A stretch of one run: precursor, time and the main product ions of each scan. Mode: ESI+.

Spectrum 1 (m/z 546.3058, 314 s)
116.0705:15
119.0829:100
234.1394:14
244.0574:16
281.1191:15
281.1428:16
415.1703:16
415.2099:73
416.2180:34
438.1988:15

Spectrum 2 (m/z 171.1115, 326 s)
99.0443:22
110.0719:13
125.1065:7
129.0992:16
171.1092:100

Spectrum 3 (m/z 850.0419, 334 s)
121.0859:17
212.1199:14
229.1214:15
256.9764:17
451.9560:22
675.9746:45
807.9036:16
808.0046:100
809.0114:29
850.0522:39

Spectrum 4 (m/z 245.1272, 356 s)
111.0980:19
245.1241:100

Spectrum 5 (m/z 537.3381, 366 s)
177.0344:12
242.2832:19
267.1588:14
279.0955:12
371.1061:12
380.3188:12
465.2499:14
475.0893:14
535.2390:13
537.3322:100

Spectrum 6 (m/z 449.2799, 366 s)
124.1235:7
129.1054:5
238.8815:7
249.0861:5
301.1178:5
384.9951:6
405.0001:6
411.1841:5
447.2852:6
449.2837:100

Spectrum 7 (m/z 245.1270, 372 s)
99.0617:15
110.1021:22
121.0992:20
148.1393:6
154.0430:17
160.1057:12
172.0965:17
185.0761:14
223.0255:15
245.1277:100

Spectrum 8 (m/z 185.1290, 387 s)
84.9663:16
91.0410:16
113.0964:12
114.0908:9
134.0031:21
137.1239:7
150.0186:7
163.1109:18
185.1272:100

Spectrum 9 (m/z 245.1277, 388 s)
87.9257:9
105.1432:9
120.0769:19
124.0838:26
203.1237:39
217.1300:20
226.2165:27
227.1989:20
245.1276:100

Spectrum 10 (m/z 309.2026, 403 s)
142.8889:9
169.9897:9
187.8676:9
307.1501:31
307.2339:13
309.2061:100

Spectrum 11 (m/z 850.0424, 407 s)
155.9821:13
166.0841:15
299.8972:14
394.1508:18
543.9808:17
551.4875:17
807.8641:13
807.9885:87
809.0051:31
850.0483:100

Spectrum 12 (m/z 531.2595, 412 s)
173.1205:20
183.1151:31
215.1402:29
279.1881:27
319.1112:23
375.1670:29
376.1357:21
376.1839:28
487.2994:62
531.2610:100

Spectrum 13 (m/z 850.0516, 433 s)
224.0202:10
317.9556:11
331.2097:12
353.2620:15
583.9327:12
583.9838:12
675.9711:15
807.9958:100
809.0041:11
850.0411:29

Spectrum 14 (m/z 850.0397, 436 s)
176.9907:10
299.9328:19
317.9368:12
425.1462:12
431.9301:16
566.9446:21
675.9761:37
807.9284:32
807.9988:100
809.0070:20

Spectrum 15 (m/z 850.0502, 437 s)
178.1754:14
263.0990:15
361.9503:16
395.1463:13
655.9610:21
675.9724:18
807.9896:100
808.9759:14
809.0225:14
850.0425:31

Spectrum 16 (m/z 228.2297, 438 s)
89.0624:13
116.0720:29
139.9893:15
159.1009:11
181.1074:11
184.1170:21
199.1632:6
211.1166:24
228.2286:100

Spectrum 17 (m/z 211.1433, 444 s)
183.1529:15
183.7959:1
193.0726:6
195.1291:4
211.1404:100

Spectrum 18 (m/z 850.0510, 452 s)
319.9317:12
326.6561:13
395.1336:9
456.9288:9
543.9523:14
574.3854:12
675.9937:16
808.0074:100
809.0070:21
850.0605:67

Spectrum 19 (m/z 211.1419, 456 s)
98.0564:74
129.0419:22
174.1189:46
183.1476:100

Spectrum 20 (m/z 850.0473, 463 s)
166.0283:25
223.1140:27
342.9505:28
431.9452:30
552.4788:26
675.9024:27
807.9390:57
808.0059:100
809.0102:27
850.0543:88

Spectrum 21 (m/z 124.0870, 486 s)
123.0672:11
123.9623:7
124.0237:9
124.0871:100

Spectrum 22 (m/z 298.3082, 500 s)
97.1031:43
177.1263:59
191.8822:100
257.2328:67

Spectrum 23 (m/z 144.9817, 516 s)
103.9511:11
119.8425:4
121.9360:10
121.9660:71
128.9917:4
144.9807:100

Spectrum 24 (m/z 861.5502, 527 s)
163.1124:54
415.1737:100
471.2355:100
472.2375:34
527.3030:98
528.3057:73
583.3613:23
637.2830:36
693.3588:44
694.3640:32

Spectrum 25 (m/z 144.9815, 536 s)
121.9332:15
121.9665:68
123.9596:10
144.9835:100

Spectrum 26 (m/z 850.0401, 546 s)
229.9170:7
471.9543:7
495.1954:8
563.9575:7
675.9687:10
685.4167:7
808.0070:100
808.9667:10
809.0115:22
850.0475:45

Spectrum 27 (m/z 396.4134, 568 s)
167.1165:13
182.1049:7
195.1222:8
229.0614:5
233.1261:20
266.0682:6
359.1982:7
375.9462:5
394.2751:7
396.4158:100

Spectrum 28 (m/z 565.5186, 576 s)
84.0899:13
85.0843:12
95.0837:25
97.1003:13
111.0920:12
123.1133:11
197.1480:11
531.0511:11
563.3556:20
565.5117:100

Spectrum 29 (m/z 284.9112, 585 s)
109.1021:24
233.8826:26
243.8821:39
256.9027:28
261.8961:65
262.9000:29
268.2664:24
279.9037:100
280.9153:33
283.1486:21

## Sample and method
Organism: Staphylococcus epidermidis
Mass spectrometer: maXis
Study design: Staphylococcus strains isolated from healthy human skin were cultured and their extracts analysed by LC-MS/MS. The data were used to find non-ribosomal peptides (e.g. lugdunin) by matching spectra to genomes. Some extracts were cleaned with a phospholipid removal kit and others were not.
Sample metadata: extract: methanol; material: bacterial culture supernatant extract; medium: Tryptic Soy Broth; setting: healthy human skin isolate
Study: Staphylococcus healthy skin isolates
